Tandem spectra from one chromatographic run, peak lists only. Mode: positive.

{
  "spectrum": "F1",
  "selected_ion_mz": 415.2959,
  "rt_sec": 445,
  "Mz": [283.2635, 133.0835, 89.0585, 284.2663, 239.2335, 85.0994, 137.1300, 177.1130, 412.7570, 81.0673, 95.0845, 131.0692, 413.2629, 83.0818, 151.1519, 221.1394, 371.2278, 295.2592, 109.1003, 355.2928, 99.1137, 123.1146, 371.3130, 111.1148, 284.1670, 309.1813, 265.1616, 103.0421, 146.0899, 107.0824, 119.0873, 96.0882, 100.1160, 111.0697, 221.2216, 235.2363],
  "int": [100, 37, 29, 25, 13, 11, 10, 10, 9, 9, 7, 6, 6, 5, 5, 4, 4, 4, 4, 3, 3, 3, 3, 3, 3, 3, 3, 3, 2, 2, 2, 2, 2, 2, 2, 2]
}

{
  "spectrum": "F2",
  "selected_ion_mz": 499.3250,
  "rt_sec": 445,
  "Mz": [499.3262, 283.2670, 321.2804, 261.2622, 259.2392, 145.0989, 256.2372, 137.1363, 154.8319, 497.3389, 146.0859, 284.2847, 374.7231, 381.3136, 98.9813, 327.2135, 496.8372, 214.1389, 208.1290, 377.1219, 133.0798, 239.2538, 496.3514, 81.0689, 191.1796, 492.3159, 223.2088, 224.9937, 496.3213, 87.0385, 242.2784, 269.1250, 85.0974, 239.1341, 441.7599, 165.0824],
  "int": [100, 11, 5, 5, 4, 4, 3, 3, 3, 3, 3, 3, 2, 2, 2, 2, 2, 2, 2, 2, 2, 2, 2, 2, 2, 2, 2, 2, 2, 2, 2, 2, 2, 2, 2, 2]
}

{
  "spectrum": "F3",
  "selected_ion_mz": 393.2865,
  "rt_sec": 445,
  "Mz": [283.2629, 89.0570, 133.0824, 239.2348, 284.2657, 124.0770, 109.0979, 177.1115, 175.0940, 97.0965, 85.1001, 164.1058, 81.0710, 238.1971, 172.9942, 239.2065, 283.1712, 87.0454, 307.8682, 372.2346, 131.0711, 185.0973, 324.7025, 223.1482, 282.8665, 353.2090, 134.0829, 201.1599, 98.9807, 310.1951, 391.3834, 221.1402, 161.1127],
  "int": [100, 48, 32, 19, 17, 14, 14, 11, 9, 9, 9, 9, 8, 8, 7, 7, 7, 6, 6, 6, 6, 6, 6, 6, 6, 6, 5, 5, 5, 5, 5, 4, 4]
}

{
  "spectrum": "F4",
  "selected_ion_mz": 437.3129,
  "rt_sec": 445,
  "Mz": [283.2616, 133.0838, 89.0586, 284.2680, 98.9824, 239.2367, 177.1096, 256.2320, 435.3172, 155.0978, 240.2468, 191.1797, 102.0676, 145.0796, 170.0866, 377.2611, 353.2275, 79.0529, 124.0799, 179.1352, 83.0829, 91.0722, 208.1695, 319.1848, 412.2789, 345.3636, 117.0657, 134.0932, 159.0889, 221.1466, 434.7685, 87.0427, 207.0555, 317.2373, 95.0833, 285.2637],
  "int": [100, 41, 32, 26, 14, 9, 9, 7, 6, 6, 6, 5, 5, 5, 5, 5, 4, 4, 4, 4, 4, 4, 4, 4, 4, 4, 3, 3, 3, 3, 3, 3, 3, 3, 3, 3]
}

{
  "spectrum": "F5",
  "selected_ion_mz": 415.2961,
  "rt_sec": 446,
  "Mz": [283.2638, 89.0581, 133.0848, 177.1099, 284.2629, 412.7598, 239.2296, 155.0990, 139.0489, 85.1005, 175.0957, 307.2723, 295.1969, 283.2242, 102.0664, 223.1439, 95.0885, 413.2567, 81.0706, 96.0491, 221.1435, 355.2798, 192.1489, 328.3043, 413.3586, 111.1159, 357.2717, 87.0433, 134.0911, 339.2518, 83.0849],
  "int": [100, 41, 32, 21, 14, 13, 9, 7, 6, 5, 5, 5, 4, 4, 4, 4, 4, 4, 3, 3, 3, 3, 3, 3, 3, 3, 3, 3, 2, 2, 2]
}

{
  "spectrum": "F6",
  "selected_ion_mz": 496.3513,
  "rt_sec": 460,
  "Mz": [283.2616, 284.2669, 133.0863, 117.0869, 477.3725, 494.4083, 177.1135, 89.0565, 87.0472, 478.3860, 337.2523, 175.1298, 210.1127, 297.2870, 480.3365, 301.2906, 213.8698, 265.1643, 285.2690, 219.2107, 285.1782, 315.2425, 494.5691, 115.0729, 481.2868, 283.2193, 384.2180, 157.1180, 243.1177, 285.8174, 98.9838, 255.2347, 256.2155, 315.3044, 125.0987, 286.2738],
  "int": [100, 15, 13, 13, 11, 10, 8, 8, 6, 6, 6, 6, 6, 6, 5, 5, 5, 5, 5, 5, 5, 5, 5, 4, 4, 4, 4, 4, 4, 4, 4, 4, 4, 4, 3, 3]
}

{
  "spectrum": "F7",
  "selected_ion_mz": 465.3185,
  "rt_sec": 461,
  "Mz": [465.3123, 405.2945, 89.0569, 227.2019, 463.3319, 421.3612, 171.1390, 406.3161, 317.2423, 85.1007, 333.2060, 232.1131, 462.3518, 254.0250, 195.1731, 403.2784, 137.1311, 262.1288, 123.1146, 225.1797, 463.2548, 297.2531, 346.2855, 289.2734],
  "int": [100, 23, 19, 19, 12, 11, 10, 10, 9, 8, 8, 7, 7, 7, 6, 6, 6, 6, 5, 5, 5, 4, 4, 4]
}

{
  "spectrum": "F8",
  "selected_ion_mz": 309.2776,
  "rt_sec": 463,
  "Mz": [309.2754, 97.0991, 165.0950, 91.0461, 109.1032, 165.1239, 157.0607, 135.1185, 81.0683, 125.0927, 270.2821, 268.3032, 248.2418],
  "int": [100, 9, 8, 7, 7, 6, 6, 5, 5, 5, 5, 4, 4]
}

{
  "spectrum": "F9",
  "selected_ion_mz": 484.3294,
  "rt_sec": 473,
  "Mz": [311.2947, 312.2975, 89.0581, 133.0857, 347.2850, 484.3285, 97.1052, 463.2631, 313.2865, 121.0724, 210.1095, 215.1671, 343.2447, 349.1843, 227.1970, 351.2029, 83.0826, 200.1721, 237.1814, 85.1035, 106.0731, 199.1562, 250.2584, 233.1700, 265.1512, 311.2116, 383.2349, 171.1383, 124.1213, 139.0703, 254.1376, 81.0673, 137.1285],
  "int": [100, 26, 8, 7, 6, 6, 6, 5, 5, 5, 5, 5, 4, 4, 4, 4, 4, 4, 4, 4, 4, 4, 4, 3, 3, 3, 3, 3, 3, 3, 3, 3, 3]
}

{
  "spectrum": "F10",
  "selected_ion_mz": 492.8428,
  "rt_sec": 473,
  "Mz": [311.2944, 312.2982, 89.0583, 133.0845, 297.2780, 177.1108, 171.1367, 199.1660, 221.1358, 175.0935, 87.0425, 267.2690, 227.2008, 313.2926, 239.1548, 131.0655],
  "int": [100, 23, 19, 10, 7, 7, 5, 4, 4, 3, 3, 3, 2, 2, 2, 2]
}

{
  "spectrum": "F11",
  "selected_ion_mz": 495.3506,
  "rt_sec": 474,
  "Mz": [311.2934, 89.0584, 133.0851, 312.2974, 177.1091, 221.1352, 155.0975, 87.0429, 313.3026, 90.0613, 175.0939, 227.2005],
  "int": [100, 24, 23, 22, 12, 5, 4, 4, 3, 3, 3, 2]
}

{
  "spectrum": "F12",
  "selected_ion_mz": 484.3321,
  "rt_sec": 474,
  "Mz": [311.2947, 312.2966, 89.0587, 133.0841, 177.1102, 144.0774, 267.2670, 166.0882, 87.0441, 95.0837, 254.1461, 227.1986, 351.1970, 313.2972, 421.2255, 83.0836, 97.0989, 188.1075, 311.2270, 81.0690, 221.1412, 123.1172, 171.1356],
  "int": [100, 20, 11, 10, 7, 5, 5, 5, 4, 3, 3, 3, 3, 3, 3, 3, 2, 2, 2, 2, 2, 2, 2]
}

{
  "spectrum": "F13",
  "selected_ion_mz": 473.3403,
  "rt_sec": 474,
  "Mz": [311.2939, 133.0853, 312.2957, 89.0584, 177.1109, 171.1366, 227.1995, 283.2589, 221.1382, 95.0834, 470.3513, 199.1756, 178.1123, 471.3539, 313.3079, 109.1018, 81.0676, 87.0438, 134.0864, 313.2946],
  "int": [100, 30, 22, 17, 17, 9, 7, 6, 5, 4, 4, 3, 3, 3, 3, 3, 2, 2, 2, 2]
}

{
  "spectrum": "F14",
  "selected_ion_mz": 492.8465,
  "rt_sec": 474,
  "Mz": [311.2935, 133.0846, 89.0579, 312.2981, 177.1103, 297.2781, 80.0525, 87.0415, 175.0952, 221.1348, 171.1380],
  "int": [100, 16, 15, 12, 10, 6, 4, 2, 2, 2, 2]
}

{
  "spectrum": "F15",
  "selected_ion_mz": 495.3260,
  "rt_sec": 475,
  "Mz": [311.2941, 495.3221, 312.2971, 133.0843, 177.1105, 89.0583, 221.1374, 87.0426, 313.3065, 267.2687, 95.0831, 155.0967, 265.1607, 131.0681],
  "int": [100, 82, 25, 22, 15, 15, 4, 4, 3, 3, 3, 2, 2, 2]
}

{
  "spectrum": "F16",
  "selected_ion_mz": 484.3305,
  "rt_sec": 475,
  "Mz": [311.2936, 312.2980, 85.1001, 267.2658, 165.1679, 95.0830, 254.1407, 313.2963, 210.1219, 421.2458, 481.2662, 133.0819, 81.0706, 443.3746, 333.1883, 177.1098, 83.0869, 427.2646, 481.3506, 89.0570, 351.2032],
  "int": [100, 24, 7, 6, 5, 4, 4, 4, 4, 4, 4, 3, 3, 3, 3, 3, 3, 3, 3, 2, 2]
}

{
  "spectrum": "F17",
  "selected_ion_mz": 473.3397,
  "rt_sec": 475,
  "Mz": [311.2940, 312.2949, 133.0844, 89.0584, 177.1104, 155.0987, 134.0868, 171.1341, 313.3032, 267.2657, 227.2107, 221.1376, 265.1621, 471.3285, 459.2938, 175.0896, 95.0811],
  "int": [100, 26, 22, 14, 12, 4, 4, 4, 3, 3, 3, 3, 2, 2, 2, 2, 2]
}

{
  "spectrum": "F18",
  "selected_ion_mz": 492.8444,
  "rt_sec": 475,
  "Mz": [311.2939, 133.0843, 312.2961, 89.0585, 177.1100, 87.0428, 297.2796, 199.1255, 171.1338, 313.3003, 353.2238, 81.0694, 97.0991, 124.0772, 175.0982, 117.0904],
  "int": [100, 17, 17, 10, 8, 4, 4, 4, 3, 3, 3, 3, 2, 2, 2, 2]
}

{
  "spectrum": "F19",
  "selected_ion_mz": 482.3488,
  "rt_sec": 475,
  "Mz": [311.2932, 312.2958, 89.0565, 133.0838, 85.1010, 188.1019, 267.2683, 97.1001, 166.0908, 480.2995, 227.1981, 95.0808, 464.4095, 137.1311, 171.1362, 313.3026, 123.1173, 221.1368],
  "int": [100, 17, 7, 5, 5, 4, 4, 3, 3, 3, 3, 3, 3, 2, 2, 2, 2, 2]
}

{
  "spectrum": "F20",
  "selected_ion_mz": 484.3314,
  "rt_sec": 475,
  "Mz": [311.2930, 312.2980, 133.0851, 267.2667, 89.0591, 210.1154, 81.0684, 313.3029, 85.0999, 227.2008, 421.2355, 109.0981, 481.2664],
  "int": [100, 21, 7, 5, 4, 3, 3, 3, 2, 2, 2, 2, 2]
}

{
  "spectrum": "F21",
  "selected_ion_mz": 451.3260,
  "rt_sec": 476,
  "Mz": [311.2943, 89.0579, 133.0850, 312.3014, 177.1119, 171.1331, 227.1996, 415.2467, 155.0979, 267.2678, 265.1683, 183.1716, 98.9819, 111.1161, 85.0988, 97.1000, 323.2834, 131.0645, 95.0837, 318.7206, 90.0636, 178.1171, 206.9117, 266.1940, 221.1344, 256.1893, 313.2980, 376.2723],
  "int": [100, 42, 30, 21, 16, 8, 8, 6, 6, 6, 5, 5, 4, 4, 4, 4, 3, 3, 3, 3, 3, 3, 3, 3, 2, 2, 2, 2]
}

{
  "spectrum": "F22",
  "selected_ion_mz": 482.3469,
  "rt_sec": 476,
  "Mz": [311.2950, 312.2974, 89.0579, 480.2976, 133.0854, 351.2020, 267.2630, 463.4231, 221.1499, 166.0863, 97.0987, 177.1092, 83.0835, 333.1906, 334.1913, 111.1145, 81.0676, 146.0886, 377.2164],
  "int": [100, 15, 10, 9, 8, 6, 5, 4, 3, 3, 3, 3, 2, 2, 2, 2, 2, 2, 2]
}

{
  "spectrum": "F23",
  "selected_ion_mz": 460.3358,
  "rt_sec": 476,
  "Mz": [311.2944, 312.2982, 171.1397, 267.2695, 133.0873, 89.0594, 177.1104, 377.2062, 401.2159, 172.1381, 227.1987, 109.1003, 402.2162, 152.1587, 145.0120, 283.2573, 134.0909, 183.0025, 249.2440, 95.0824, 331.1742, 123.1135, 239.1395, 85.0969, 312.2636, 353.2100, 382.3378, 87.0436, 205.0005, 221.1331, 307.2609, 177.0847],
  "int": [100, 25, 14, 9, 8, 7, 6, 6, 6, 6, 6, 5, 4, 4, 4, 4, 4, 4, 4, 3, 3, 3, 3, 3, 3, 3, 3, 3, 3, 3, 3, 2]
}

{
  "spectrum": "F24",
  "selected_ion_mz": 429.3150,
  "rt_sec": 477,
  "Mz": [311.2933, 89.0582, 133.0845, 312.2978, 177.1092, 87.0430, 227.1959, 267.2694, 221.1312, 124.0782, 156.0967, 251.1980, 139.1091, 178.1165, 333.7370, 83.0818, 99.1116, 127.1403, 205.1469, 214.9926, 109.1018, 269.2721, 274.1693, 388.8644, 317.1395, 263.1438, 131.0688, 200.1407, 248.1609, 164.1006, 226.2208, 147.0805, 153.1601, 312.0642, 117.0897, 96.9916],
  "int": [100, 54, 44, 26, 11, 11, 7, 7, 6, 6, 6, 5, 5, 5, 5, 5, 5, 5, 5, 5, 4, 4, 4, 4, 4, 4, 4, 4, 4, 3, 3, 3, 3, 3, 3, 3]
}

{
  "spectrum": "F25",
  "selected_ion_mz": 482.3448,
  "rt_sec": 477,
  "Mz": [311.2934, 312.2943, 267.2686, 133.0834, 463.3978, 95.0842, 188.1041, 313.2975, 166.0895, 227.1969, 480.5648, 85.0997, 89.0574, 311.2563, 97.1024, 479.2762, 144.0676, 173.1728, 283.1764, 83.0888, 271.1109, 127.1459, 177.1091, 111.1172, 222.1482, 249.2731, 100.1189, 243.1775],
  "int": [100, 14, 9, 5, 4, 4, 4, 4, 3, 3, 3, 3, 3, 3, 3, 3, 3, 3, 3, 2, 2, 2, 2, 2, 2, 2, 2, 2]
}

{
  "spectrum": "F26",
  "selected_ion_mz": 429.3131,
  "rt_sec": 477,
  "Mz": [311.2935, 133.0852, 89.0586, 312.2960, 177.1092, 227.1966, 265.1643, 85.0990, 178.1167, 171.1458, 267.2639, 109.0999, 313.3034, 309.1885, 131.0714, 427.2792, 111.1145, 155.1003, 184.9786, 353.2368, 221.1370, 296.1784, 187.1221, 173.1424, 415.2581, 183.2164, 224.1454, 409.3778, 262.9126, 327.1981, 95.0860, 267.2307, 113.1323, 320.1564, 427.3854, 81.0679],
  "int": [100, 41, 37, 27, 22, 11, 10, 9, 7, 7, 6, 6, 6, 6, 5, 5, 5, 5, 4, 4, 4, 3, 3, 3, 3, 3, 3, 3, 3, 3, 2, 2, 2, 2, 2, 2]
}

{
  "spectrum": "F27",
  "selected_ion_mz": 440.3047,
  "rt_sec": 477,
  "Mz": [311.2932, 312.2954, 438.5002, 267.2655, 437.3161, 165.1682, 231.1068, 95.0844, 275.2802, 109.0986, 137.1287, 89.0608, 296.6881, 193.1701, 97.0993, 133.0854, 241.2144, 437.2219, 309.1817, 175.0626, 375.1945, 81.0683, 133.0759, 352.2897],
  "int": [100, 45, 41, 21, 17, 15, 13, 12, 12, 11, 11, 10, 10, 9, 9, 9, 8, 8, 8, 7, 7, 7, 7, 6]
}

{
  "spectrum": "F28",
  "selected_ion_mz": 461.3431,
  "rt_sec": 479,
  "Mz": [283.2607, 311.2963, 284.2685, 85.0996, 312.3001, 133.0814, 207.0308, 95.0878, 309.2782, 333.2007, 151.1449, 287.1930, 223.0662, 443.4197, 283.2108, 267.2605, 285.2654, 192.0120],
  "int": [100, 77, 19, 16, 13, 12, 11, 8, 8, 8, 7, 6, 6, 6, 6, 6, 5, 4]
}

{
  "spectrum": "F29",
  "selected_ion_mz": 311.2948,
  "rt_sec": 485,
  "Mz": [311.2950, 109.0991, 83.0828, 111.0798, 265.2590, 81.0695, 88.0752, 290.8072, 110.1052, 89.0576, 309.2872, 190.1096, 84.0794, 85.0997, 309.1578, 95.0851, 97.0996, 242.2950, 266.1831],
  "int": [100, 2, 2, 1, 1, 1, 1, 1, 1, 1, 1, 1, 1, 1, 1, 1, 1, 1, 1]
}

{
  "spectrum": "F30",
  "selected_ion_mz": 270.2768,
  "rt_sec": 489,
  "Mz": [270.2763, 211.1385, 252.2681, 218.0285, 253.2718, 83.0816, 97.0980, 98.0959, 251.2284, 230.1395],
  "int": [100, 9, 9, 7, 7, 7, 6, 6, 6, 6]
}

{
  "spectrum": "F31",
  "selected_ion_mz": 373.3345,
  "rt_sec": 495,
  "Mz": [311.2971, 353.3563, 312.2984, 151.1479, 355.2302, 100.0731, 326.2771, 137.1308, 240.9434, 218.2006, 301.0611, 313.2985, 205.1897, 353.2933, 323.8130, 267.2757, 356.0937, 310.2390],
  "int": [100, 13, 11, 9, 8, 8, 8, 7, 7, 7, 6, 6, 6, 6, 5, 5, 5, 4]
}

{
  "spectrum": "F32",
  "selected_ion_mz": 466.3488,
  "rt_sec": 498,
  "Mz": [177.1147, 299.0650, 75.0396, 231.1404, 135.1050, 329.1855, 445.2765, 291.2188, 379.2183, 121.0601, 89.0598, 361.0347, 423.3119, 161.0979, 125.1281, 288.8118, 301.0612, 464.5326, 343.2906],
  "int": [100, 94, 81, 70, 62, 60, 57, 53, 53, 49, 47, 47, 45, 43, 38, 38, 38, 38, 34]
}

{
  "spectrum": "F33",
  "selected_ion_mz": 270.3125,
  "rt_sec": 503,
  "Mz": [270.3159, 195.1055, 235.1422],
  "int": [100, 11, 5]
}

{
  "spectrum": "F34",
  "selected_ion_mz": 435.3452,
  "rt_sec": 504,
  "Mz": [98.9814, 433.2924, 213.0069, 267.1691, 179.0022, 307.1251, 197.0094, 214.0063, 205.1917, 198.9913, 321.1510, 180.9989, 419.3297, 214.9828, 247.0136, 195.9884],
  "int": [100, 30, 18, 13, 13, 12, 11, 9, 9, 8, 8, 8, 7, 6, 6, 5]
}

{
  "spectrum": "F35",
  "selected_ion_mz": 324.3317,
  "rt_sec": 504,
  "Mz": [284.2930, 285.2986, 145.0946, 102.0917, 237.1769, 282.3160, 186.2232, 266.2820],
  "int": [100, 22, 7, 6, 6, 6, 5, 5]
}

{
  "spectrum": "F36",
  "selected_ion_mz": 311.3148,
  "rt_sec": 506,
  "Mz": [270.2819, 267.1384],
  "int": [100, 78]
}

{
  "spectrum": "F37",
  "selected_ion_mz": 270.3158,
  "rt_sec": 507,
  "Mz": [270.3127, 81.0712, 85.0997, 86.1003, 155.9667, 251.1672, 88.0755, 153.1311],
  "int": [100, 12, 6, 6, 5, 5, 5, 4]
}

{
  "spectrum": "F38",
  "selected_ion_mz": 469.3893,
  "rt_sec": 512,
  "Mz": [469.3840, 466.5385, 467.3365, 467.5356, 89.0595, 171.1370, 113.0664, 268.2963, 437.2243, 164.0807, 312.2994, 383.0994, 467.4906, 466.4840, 242.8626, 328.9569, 227.1993, 466.6975, 255.2343, 371.7984, 463.8289],
  "int": [100, 15, 13, 10, 3, 3, 2, 2, 2, 1, 1, 1, 1, 1, 1, 1, 1, 1, 1, 1, 1]
}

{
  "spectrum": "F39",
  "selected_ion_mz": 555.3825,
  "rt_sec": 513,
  "Mz": [555.3856, 227.2006, 553.3635, 552.4781, 311.2968, 553.4010, 283.2870, 465.3458, 512.0173, 553.5040, 107.0682, 175.1288, 553.4763, 173.1460, 203.1239, 193.1218, 229.1405, 267.9971, 321.3091, 410.8004, 177.1083, 159.1418, 379.3239, 415.2487, 466.3484, 483.3606, 535.5135, 151.1138, 256.2368, 447.4093, 95.0830, 255.2315, 117.0871, 509.3927, 477.4384, 88.0449],
  "int": [100, 8, 7, 4, 3, 3, 3, 3, 3, 3, 2, 2, 2, 2, 2, 2, 2, 2, 2, 2, 2, 2, 2, 2, 2, 2, 1, 1, 1, 1, 1, 1, 1, 1, 1, 1]
}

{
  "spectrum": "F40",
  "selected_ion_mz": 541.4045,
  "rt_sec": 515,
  "Mz": [541.4069, 87.0425, 283.2766, 282.2895, 199.1677, 219.2186, 89.0623, 199.1268, 216.1270, 117.0878, 539.5451, 231.1893, 98.9826, 177.1594, 375.1949, 539.4037, 203.1246, 261.1701, 539.7983, 175.1334, 275.2661, 285.2990, 425.2886, 179.1017, 538.4362, 171.1376, 479.4093, 522.2452, 147.1134, 269.9817, 358.1001, 425.8548, 421.4078, 431.2609, 539.3493, 309.2776],
  "int": [100, 18, 12, 10, 8, 5, 5, 4, 4, 4, 4, 4, 4, 4, 4, 4, 3, 3, 3, 3, 3, 3, 3, 3, 3, 3, 3, 3, 3, 3, 3, 3, 3, 2, 2, 2]
}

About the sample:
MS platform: maXis
Study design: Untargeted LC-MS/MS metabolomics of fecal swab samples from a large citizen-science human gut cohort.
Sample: run type: blank
Project: AmericanGut3K dataset
Tags: Fecal
